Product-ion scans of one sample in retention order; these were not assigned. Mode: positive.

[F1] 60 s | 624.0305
287.9488 (1), 289.9406 (2), 331.9517 (2), 351.9606 (2), 373.9599 (1), 393.9702 (4), 395.9617 (1), 413.9743 (2), 415.9719 (2), 455.9890 (2), 457.9797 (2), 475.9936 (4), 477.9888 (5), 540.0037 (13), 541.0074 (2), 558.0139 (5), 622.0285 (100), 624.0328 (2)

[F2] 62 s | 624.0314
289.9421 (2), 290.9230 (2), 329.9589 (1), 331.9522 (2), 351.9594 (2), 393.9685 (4), 413.9769 (3), 415.9707 (2), 455.9846 (4), 457.9803 (1), 475.9915 (3), 477.9881 (7), 478.9856 (1), 540.0052 (16), 541.0087 (3), 558.0151 (5), 622.0292 (100), 624.0341 (2)

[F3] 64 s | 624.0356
274.9297 (1), 289.9457 (2), 329.9563 (2), 331.9548 (2), 351.9606 (1), 353.9528 (2), 393.9695 (5), 413.9772 (3), 415.9698 (3), 455.9848 (4), 475.9915 (4), 477.9881 (7), 540.0047 (16), 541.0088 (3), 558.0140 (4), 622.0284 (100), 622.1187 (2), 624.0316 (4)

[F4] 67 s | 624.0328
125.9905 (1), 269.9362 (2), 289.9411 (2), 331.9507 (2), 351.9633 (2), 373.9623 (1), 393.9706 (5), 413.9741 (4), 415.9727 (3), 455.9864 (4), 457.9823 (2), 475.9928 (4), 477.9876 (7), 540.0063 (14), 541.0107 (2), 558.0143 (5), 622.0292 (100), 624.0344 (2)

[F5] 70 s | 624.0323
125.9909 (1), 269.9357 (1), 289.9409 (3), 331.9539 (2), 351.9584 (2), 393.9695 (3), 413.9793 (2), 415.9699 (2), 416.9579 (1), 455.9860 (2), 475.9919 (4), 477.9875 (6), 478.9883 (1), 540.0060 (12), 541.0085 (1), 558.0156 (4), 622.0292 (100), 624.0343 (3)

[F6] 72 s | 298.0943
92.0483 (8), 120.0431 (19), 121.0288 (14), 127.0052 (8), 130.0845 (11), 135.0336 (17), 136.0622 (60), 148.0379 (100), 164.0297 (13), 164.0919 (20), 166.0481 (40), 175.0612 (9), 220.1563 (10), 262.0752 (9), 264.0450 (9), 270.0752 (9), 288.0571 (9), 296.1308 (11)

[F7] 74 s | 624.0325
245.9354 (1), 269.9352 (1), 289.9424 (1), 290.9294 (1), 329.9531 (1), 331.9534 (2), 351.9573 (2), 393.9702 (4), 413.9778 (2), 415.9699 (3), 455.9867 (3), 475.9924 (4), 477.9872 (6), 540.0049 (13), 541.0118 (1), 558.0131 (4), 622.0287 (100), 624.0332 (3)

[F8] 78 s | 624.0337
269.9332 (1), 274.9311 (1), 289.9424 (1), 331.9525 (2), 351.9580 (2), 373.9658 (2), 393.9702 (4), 413.9752 (3), 415.9684 (3), 455.9869 (3), 457.9800 (1), 475.9930 (4), 477.9894 (6), 540.0057 (15), 541.0050 (2), 558.0172 (5), 622.0295 (100), 624.0330 (3)

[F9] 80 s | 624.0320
289.9420 (2), 331.9543 (2), 351.9606 (2), 393.9709 (3), 413.9741 (2), 415.9699 (2), 455.9856 (3), 475.9900 (4), 477.9870 (4), 540.0057 (12), 541.0070 (1), 558.0156 (5), 622.0297 (100), 624.0331 (3)

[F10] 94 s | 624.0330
289.9423 (2), 309.9509 (1), 329.9538 (2), 331.9529 (2), 351.9590 (2), 353.9523 (1), 373.9608 (2), 393.9690 (5), 413.9771 (2), 415.9742 (2), 455.9876 (3), 475.9922 (3), 477.9886 (6), 540.0064 (14), 541.0093 (2), 558.0151 (4), 622.0292 (100), 624.0314 (3)

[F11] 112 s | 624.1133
178.0500 (2), 196.0579 (2), 289.9417 (2), 331.9550 (2), 351.9573 (2), 385.0703 (6), 393.9678 (4), 403.0801 (2), 413.9749 (3), 415.9724 (2), 429.0593 (2), 455.9862 (4), 475.9930 (5), 477.9893 (6), 540.0035 (13), 541.0072 (2), 558.0173 (5), 622.0287 (100)

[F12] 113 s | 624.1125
196.0585 (2), 252.0153 (3), 270.0267 (2), 331.9517 (4), 385.0699 (6), 393.9681 (5), 403.0795 (2), 413.9748 (3), 415.9695 (2), 429.0593 (3), 447.0728 (2), 455.9852 (3), 475.9911 (3), 477.9905 (6), 540.0034 (16), 541.0073 (3), 558.0175 (5), 622.0275 (100)

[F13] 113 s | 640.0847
134.0582 (12), 178.0479 (13), 196.0616 (14), 249.9792 (7), 267.9872 (17), 382.0442 (7), 383.0316 (59), 384.0342 (18), 385.0225 (12), 401.0405 (16), 427.0201 (49), 428.0244 (17), 443.0407 (8), 443.0814 (7), 444.0215 (16), 445.0303 (100), 446.0341 (29), 463.0451 (12)

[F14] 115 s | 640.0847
134.0576 (13), 178.0497 (9), 196.0611 (9), 251.9783 (9), 267.9886 (10), 381.0348 (11), 383.0298 (77), 384.0304 (14), 385.0103 (9), 401.0385 (20), 427.0200 (57), 428.0218 (16), 443.0363 (9), 444.0207 (17), 445.0313 (100), 445.1078 (11), 446.0320 (18), 463.0384 (12)

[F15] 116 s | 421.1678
136.0765 (17), 166.0871 (13), 172.1148 (14), 178.0497 (22), 179.0548 (16), 180.1230 (14), 197.1334 (13), 200.1099 (15), 202.9997 (14), 227.0849 (14), 230.0440 (16), 284.1655 (14), 299.1346 (17), 339.2039 (16), 361.1445 (31), 369.2649 (14), 403.1583 (20), 421.1677 (100)

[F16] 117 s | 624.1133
196.0597 (2), 331.9531 (2), 351.9554 (2), 385.0690 (5), 393.9698 (4), 403.0805 (2), 413.9749 (2), 415.9693 (2), 429.0602 (2), 447.0728 (2), 455.9841 (3), 457.9812 (2), 475.9931 (4), 477.9881 (6), 540.0057 (12), 541.0060 (2), 558.0143 (4), 622.0294 (100)

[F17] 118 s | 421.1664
116.0728 (9), 129.1082 (9), 136.0434 (9), 162.0719 (9), 164.0619 (9), 178.0495 (11), 180.0616 (9), 199.1130 (9), 208.0549 (9), 226.0716 (12), 230.0367 (10), 248.1055 (9), 251.0833 (9), 266.0836 (9), 356.1895 (12), 362.1619 (18), 403.1552 (17), 421.1674 (100)

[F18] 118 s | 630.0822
152.0661 (11), 178.0488 (74), 179.0543 (15), 196.0307 (19), 196.0601 (100), 197.0619 (19), 240.0228 (55), 241.0230 (14), 340.0282 (10), 389.0634 (12), 409.0510 (10), 415.0720 (31), 421.1695 (16), 434.1142 (12), 453.0446 (13), 482.9771 (16), 490.9979 (19), 500.9911 (23)

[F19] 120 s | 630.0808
110.8435 (12), 129.1001 (11), 136.0448 (15), 178.0503 (44), 179.0522 (21), 196.0332 (17), 196.0584 (95), 197.0639 (21), 240.0228 (100), 241.0206 (18), 259.9972 (14), 269.0685 (13), 415.0710 (60), 435.0698 (12), 453.0364 (12), 482.9799 (17), 499.9749 (15), 500.9924 (22)

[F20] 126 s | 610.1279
130.0835 (13), 138.0927 (12), 196.0601 (20), 218.0412 (100), 219.0420 (33), 222.0625 (14), 279.0984 (12), 323.2406 (12), 345.1002 (18), 346.1052 (13), 347.0762 (17), 363.1063 (20), 371.0807 (16), 372.1582 (13), 389.0938 (33), 415.0700 (80), 416.0756 (38), 431.0894 (14)

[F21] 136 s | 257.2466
108.0432 (30), 128.0692 (10), 136.0383 (92), 137.0413 (10), 141.0752 (10), 152.0714 (15), 155.0490 (10), 167.0866 (12), 168.0347 (10), 178.0486 (100), 179.0519 (20), 182.9889 (10), 190.0229 (10), 196.0595 (49), 197.0848 (11), 204.0831 (9), 208.0269 (17), 235.9951 (10)

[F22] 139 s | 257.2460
98.0925 (15), 106.9193 (9), 108.0437 (31), 110.0698 (14), 129.1037 (9), 136.0383 (100), 138.1721 (9), 139.0309 (9), 152.9988 (9), 165.0707 (9), 167.0852 (10), 178.0493 (77), 179.0502 (11), 186.9275 (10), 193.0177 (9), 196.0584 (31), 241.8541 (10), 246.1139 (9)

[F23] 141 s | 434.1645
130.0848 (17), 147.1102 (14), 150.0565 (14), 157.0604 (18), 159.0812 (16), 161.0942 (14), 184.0653 (14), 184.1038 (16), 196.0628 (17), 199.0723 (14), 203.0952 (18), 206.0417 (21), 212.1001 (16), 227.0999 (14), 229.1279 (100), 240.0205 (26), 286.1260 (15), 300.1293 (19)

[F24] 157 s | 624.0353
287.9431 (1), 290.9266 (2), 291.9369 (1), 331.9526 (3), 393.9702 (3), 413.9785 (2), 415.9700 (3), 455.9860 (3), 457.9831 (2), 475.9921 (4), 476.9939 (2), 477.9879 (6), 540.0060 (13), 540.0737 (1), 541.0087 (2), 558.0144 (4), 622.0292 (100), 624.0330 (2)

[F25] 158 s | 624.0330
289.9423 (2), 291.9373 (2), 331.9550 (3), 333.9514 (1), 351.9581 (2), 373.9617 (1), 393.9704 (4), 413.9765 (3), 415.9706 (3), 455.9889 (2), 475.9916 (3), 477.9898 (7), 478.9861 (1), 540.0052 (17), 541.0066 (2), 558.0142 (5), 622.0293 (100), 624.0326 (3)

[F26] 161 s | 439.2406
110.0720 (21), 164.1084 (37), 179.1167 (29), 187.1065 (27), 203.1103 (20), 210.1111 (21), 213.1230 (100), 214.1246 (24), 215.1327 (27), 216.1223 (28), 253.1172 (28), 278.0702 (24), 291.1340 (20), 293.1848 (25), 303.1725 (20), 311.1935 (36), 370.1987 (31), 403.2403 (21)

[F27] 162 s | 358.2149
114.0537 (28), 116.0722 (28), 129.1029 (32), 136.0732 (28), 143.0797 (20), 147.1068 (22), 166.0558 (21), 175.1207 (22), 185.1609 (19), 198.1140 (47), 212.1283 (27), 213.1216 (100), 215.1370 (25), 216.1226 (40), 218.1371 (26), 237.1242 (22), 237.1538 (20), 343.1246 (23)

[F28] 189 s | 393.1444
110.0683 (28), 120.0772 (59), 129.1004 (24), 136.0725 (49), 159.0879 (25), 165.0550 (25), 166.0800 (25), 182.0762 (28), 185.1613 (55), 201.1202 (21), 216.0838 (100), 217.0884 (23), 230.0993 (29), 240.0843 (45), 246.0905 (26), 268.0791 (29), 295.1616 (28), 300.1034 (56)

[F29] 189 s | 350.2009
120.0776 (100), 129.1001 (14), 130.0631 (12), 136.0738 (20), 140.0664 (11), 159.1091 (56), 162.0898 (14), 166.0878 (14), 172.0883 (10), 192.0986 (11), 193.0912 (15), 201.1200 (10), 207.1066 (10), 225.0697 (10), 229.9986 (12), 233.1588 (12), 234.1713 (12), 238.0068 (15)

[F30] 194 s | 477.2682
117.0750 (19), 129.1009 (36), 130.0655 (22), 136.0755 (62), 143.1177 (21), 153.0137 (19), 156.0753 (31), 159.0710 (21), 159.0914 (20), 171.1477 (55), 187.0737 (21), 199.1409 (100), 201.1248 (31), 215.1357 (23), 233.1496 (24), 243.1343 (23), 279.1336 (34), 347.1576 (29)

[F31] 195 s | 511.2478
120.0809 (14), 129.1000 (10), 136.0743 (39), 181.0942 (17), 187.1062 (100), 209.0915 (13), 213.0882 (10), 215.1366 (9), 217.0812 (12), 237.1232 (14), 249.1563 (25), 250.1599 (15), 255.1443 (13), 283.1411 (10), 355.1629 (14), 373.1690 (10), 508.2377 (12), 509.2227 (10)

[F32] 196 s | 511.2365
110.0675 (25), 120.0807 (14), 129.0986 (24), 136.0730 (54), 140.0817 (15), 169.1317 (16), 181.0911 (15), 187.1037 (100), 188.1075 (23), 195.1071 (30), 209.0902 (25), 244.1207 (28), 249.1542 (20), 250.1175 (15), 265.1139 (27), 298.1310 (14), 322.1346 (15), 509.2232 (20)

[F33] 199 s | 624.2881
287.9389 (2), 289.9344 (2), 290.9227 (2), 331.9487 (3), 351.9531 (3), 373.9601 (2), 393.9612 (4), 411.9773 (1), 413.9698 (2), 415.9648 (4), 455.9792 (5), 475.9819 (5), 477.9791 (8), 478.9803 (2), 539.9944 (18), 540.9915 (3), 558.0041 (6), 622.0167 (100)

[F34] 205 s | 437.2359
110.0692 (12), 129.1010 (14), 133.0623 (13), 147.0762 (9), 157.1285 (9), 180.0606 (9), 185.1632 (10), 202.0839 (9), 204.0830 (9), 206.0499 (10), 219.0927 (11), 272.1248 (10), 293.1472 (9), 327.1586 (9), 329.1895 (10), 342.1795 (9), 419.0868 (10), 437.2348 (100)

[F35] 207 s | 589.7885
136.0735 (100), 155.0684 (29), 165.0947 (19), 171.0729 (20), 171.1150 (24), 173.0802 (21), 175.1150 (22), 193.0976 (63), 199.1046 (22), 204.1325 (26), 213.1229 (35), 218.1137 (19), 221.0884 (38), 229.1623 (30), 249.1210 (24), 484.3243 (29), 495.1053 (21), 569.2474 (21)

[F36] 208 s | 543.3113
120.0808 (9), 141.0987 (13), 155.1158 (9), 171.1148 (13), 173.1246 (11), 175.0686 (10), 187.0661 (10), 200.1385 (100), 203.1014 (48), 215.1412 (16), 216.0931 (9), 221.0950 (11), 228.1342 (35), 229.1422 (10), 231.0937 (11), 314.1330 (9), 316.1804 (9), 341.2257 (19)

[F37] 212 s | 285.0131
92.0469 (16), 108.0412 (100), 109.0438 (6), 120.0766 (5), 130.0125 (15), 132.0098 (4), 156.0067 (90), 157.0100 (5), 158.0040 (3), 175.1146 (2), 184.0672 (1), 219.0352 (2), 269.1190 (2)

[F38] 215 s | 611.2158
108.0412 (18), 129.0974 (24), 156.0654 (21), 176.0941 (22), 199.1634 (23), 219.1401 (18), 258.1218 (15), 261.0713 (14), 285.0046 (40), 366.1501 (28), 371.2098 (16), 417.1465 (41), 432.1569 (17), 497.1998 (17), 551.1912 (15), 578.0646 (15), 593.2000 (21), 611.2162 (100)

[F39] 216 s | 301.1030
102.0432 (3), 103.0487 (26), 103.0704 (2), 104.0511 (3), 118.0564 (2), 120.0749 (100), 121.0764 (15), 122.0820 (2), 143.1096 (5), 160.0636 (2), 168.1037 (2), 171.0805 (3), 173.0961 (2), 186.1203 (2), 224.0615 (2), 239.1465 (2), 256.0669 (2), 286.0568 (3)

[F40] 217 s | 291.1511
98.0548 (22), 131.1234 (32), 157.1017 (39), 175.0268 (17), 194.0630 (15), 201.0475 (19), 207.0701 (18), 216.0517 (19), 217.0524 (17), 235.0659 (34), 236.0775 (25), 244.0499 (28), 252.0631 (24), 262.0582 (15), 263.0567 (22), 278.0455 (100), 279.0458 (22), 280.0583 (15)

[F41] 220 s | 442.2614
107.0467 (20), 112.0816 (6), 116.0708 (7), 120.0791 (8), 143.1143 (8), 149.0572 (7), 175.1152 (9), 205.1279 (33), 206.1146 (100), 207.1177 (21), 220.1271 (7), 223.1382 (11), 249.0937 (7), 276.2026 (16), 277.1855 (10), 294.2114 (16), 425.2301 (12), 442.2598 (29)

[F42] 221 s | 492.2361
120.0771 (16), 130.0631 (18), 136.0744 (29), 156.0068 (14), 159.1090 (67), 187.1032 (29), 188.0669 (100), 201.1204 (30), 205.0923 (83), 213.1535 (21), 217.0745 (17), 227.0595 (14), 245.0840 (18), 260.1352 (19), 263.1067 (15), 289.1449 (14), 293.0858 (14), 306.1422 (41)

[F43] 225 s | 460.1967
108.0406 (3), 129.0992 (3), 138.0876 (27), 168.0606 (3), 281.0852 (12), 282.0861 (3), 286.0631 (8), 299.0959 (100), 300.0977 (16), 301.0955 (4), 304.0740 (10), 305.0793 (3), 317.1059 (100), 318.1086 (22), 319.1098 (4), 321.1002 (5), 442.1848 (3), 460.1983 (4)

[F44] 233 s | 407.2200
110.0693 (16), 120.0786 (100), 129.0987 (19), 130.0624 (23), 136.0710 (15), 156.0736 (19), 166.0840 (22), 174.0935 (15), 175.1154 (20), 197.1238 (31), 214.1493 (15), 224.1314 (13), 231.1103 (15), 249.1128 (23), 283.1888 (14), 339.2151 (15), 373.0756 (27), 407.2210 (14)

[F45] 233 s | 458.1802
120.0779 (12), 124.0725 (15), 136.0723 (12), 138.0873 (72), 168.0593 (9), 201.1160 (11), 228.1318 (7), 281.0854 (10), 286.0625 (21), 299.0945 (100), 300.0952 (14), 303.0889 (14), 304.0730 (23), 305.1189 (8), 317.1052 (90), 318.1035 (16), 321.0995 (20), 322.1035 (8)

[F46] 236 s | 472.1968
103.0528 (9), 110.0646 (9), 120.0768 (15), 124.0716 (20), 130.0599 (12), 136.0716 (14), 138.0867 (24), 197.1239 (15), 201.1200 (13), 206.1122 (15), 243.1277 (12), 281.0849 (9), 299.0940 (74), 300.0972 (17), 317.1043 (100), 318.1061 (23), 333.1060 (9), 335.1145 (10)

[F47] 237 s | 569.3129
110.0742 (3), 136.0740 (7), 157.1350 (3), 173.1267 (7), 184.0789 (4), 185.1646 (7), 186.1694 (4), 188.0679 (4), 201.1175 (4), 221.1304 (3), 245.1127 (19), 262.1280 (3), 303.1669 (3), 357.1955 (3), 445.1576 (3), 453.1550 (3), 567.2528 (4), 569.3135 (100)

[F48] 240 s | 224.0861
72.9277 (5), 91.0570 (5), 108.0413 (24), 109.0463 (5), 110.0566 (9), 112.0116 (6), 128.0098 (6), 136.0355 (100), 137.0389 (7), 149.0770 (6), 154.0444 (9), 162.2072 (5), 178.0836 (5), 189.0515 (5), 206.0744 (22), 207.0790 (7), 219.8795 (5), 222.1194 (5)

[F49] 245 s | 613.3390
120.0792 (6), 121.0651 (6), 136.0735 (10), 163.0392 (6), 166.0879 (8), 173.0836 (6), 180.0665 (12), 183.1510 (10), 185.1260 (8), 194.0863 (6), 229.1553 (6), 307.1123 (6), 361.1472 (6), 384.1483 (6), 387.2279 (6), 424.1911 (6), 593.1803 (6), 613.3376 (100)

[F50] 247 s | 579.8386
120.0794 (19), 129.1012 (62), 136.0744 (31), 147.1156 (20), 159.0779 (20), 159.1120 (26), 173.1260 (100), 184.0730 (22), 186.1239 (35), 187.1083 (22), 201.1215 (26), 211.1485 (19), 240.1378 (23), 246.0366 (23), 264.0492 (43), 367.0483 (25), 400.2109 (19), 429.2606 (20)

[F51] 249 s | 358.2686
106.0664 (9), 134.0591 (10), 135.0681 (3), 162.0546 (100), 163.0592 (5), 177.0672 (3), 180.0646 (61), 181.0713 (4), 187.0661 (4), 199.1815 (9), 239.1352 (3), 245.1858 (4), 251.0860 (3), 253.1043 (3), 266.1096 (3), 283.0609 (3), 304.1403 (3), 339.1234 (3)

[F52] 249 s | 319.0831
150.0868 (7), 156.0764 (6), 199.0821 (11), 211.0791 (14), 212.0692 (6), 213.0599 (8), 227.0764 (18), 228.0795 (5), 239.0730 (12), 241.0518 (7), 255.0694 (49), 256.0703 (6), 273.0762 (5), 283.0638 (100), 284.0657 (16), 301.0716 (68), 302.0759 (5), 319.0862 (6)

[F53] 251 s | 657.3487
120.0776 (4), 167.1129 (2), 183.1036 (3), 186.1166 (2), 201.1125 (2), 215.0998 (3), 215.1349 (2), 217.1110 (2), 221.1161 (3), 228.1290 (3), 229.1207 (3), 240.1262 (3), 243.1272 (2), 349.0636 (3), 362.0341 (2), 447.2167 (3), 504.7672 (2), 657.3486 (100)

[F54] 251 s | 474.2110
110.0687 (3), 120.0770 (5), 126.0878 (3), 136.0713 (3), 166.0883 (2), 183.1043 (2), 188.0677 (3), 229.1527 (2), 281.0844 (7), 290.1484 (2), 299.0943 (94), 300.0961 (15), 317.0569 (2), 317.1043 (100), 318.1063 (25), 319.1132 (3), 438.1498 (2), 456.1925 (2)

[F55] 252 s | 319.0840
146.0555 (57), 188.0648 (77), 189.0670 (11), 206.1332 (12), 212.0591 (17), 226.0590 (16), 227.0486 (11), 227.0752 (28), 228.0835 (12), 237.1508 (14), 239.0760 (20), 241.0469 (11), 255.0680 (58), 273.0806 (14), 283.0644 (100), 285.0720 (13), 301.0776 (86), 302.0753 (25)

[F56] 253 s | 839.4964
162.0922 (16), 226.1183 (24), 242.1530 (18), 243.1369 (17), 244.1306 (20), 283.1362 (34), 284.1942 (24), 317.1103 (26), 355.2317 (16), 357.2127 (100), 358.2122 (29), 398.2820 (17), 414.2344 (51), 483.2928 (34), 485.2693 (26), 486.2757 (17), 556.3039 (30), 839.4943 (33)

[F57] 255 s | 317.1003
120.0398 (17), 145.0733 (16), 146.0545 (35), 147.0495 (15), 159.0854 (17), 162.0450 (19), 188.0630 (100), 189.0641 (27), 199.0838 (19), 201.0817 (16), 227.0706 (38), 239.0690 (17), 241.0829 (33), 255.0629 (42), 282.7957 (17), 283.0576 (38), 301.0644 (46), 301.1477 (20)

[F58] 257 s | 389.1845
120.0712 (28), 129.0927 (34), 144.0612 (20), 155.0576 (22), 157.1201 (28), 159.0762 (32), 183.1365 (21), 187.0858 (25), 188.0550 (100), 190.0636 (23), 205.0788 (22), 205.1138 (21), 242.0934 (21), 327.0468 (23), 355.0416 (52), 356.0443 (27), 359.1469 (31), 373.0435 (47)

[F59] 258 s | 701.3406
129.0948 (4), 129.1237 (3), 133.0814 (3), 197.1513 (4), 201.0988 (5), 205.0928 (3), 229.1021 (5), 229.1384 (7), 230.1035 (3), 244.0920 (5), 342.1736 (5), 358.1546 (5), 409.0657 (4), 480.0726 (5), 537.7450 (4), 551.0737 (4), 598.2698 (4), 701.3405 (100)

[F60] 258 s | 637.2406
156.0616 (28), 166.0720 (59), 186.1070 (25), 211.1316 (24), 215.1212 (52), 307.1429 (24), 311.1162 (56), 312.1264 (36), 337.0918 (43), 339.1035 (27), 362.1644 (23), 385.1188 (27), 425.2477 (23), 452.1822 (100), 453.1856 (34), 478.1599 (45), 619.2226 (45), 620.2316 (25)

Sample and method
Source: Homo sapiens
Mass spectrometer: maXis
Preparation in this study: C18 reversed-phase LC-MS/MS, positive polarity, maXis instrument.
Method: C18 LC-MS/MS, positive mode, maXis
Material: stool
Clinical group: inflammatory bowel disease
Title: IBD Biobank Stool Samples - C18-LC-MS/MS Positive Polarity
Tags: Human, IBD, Stool
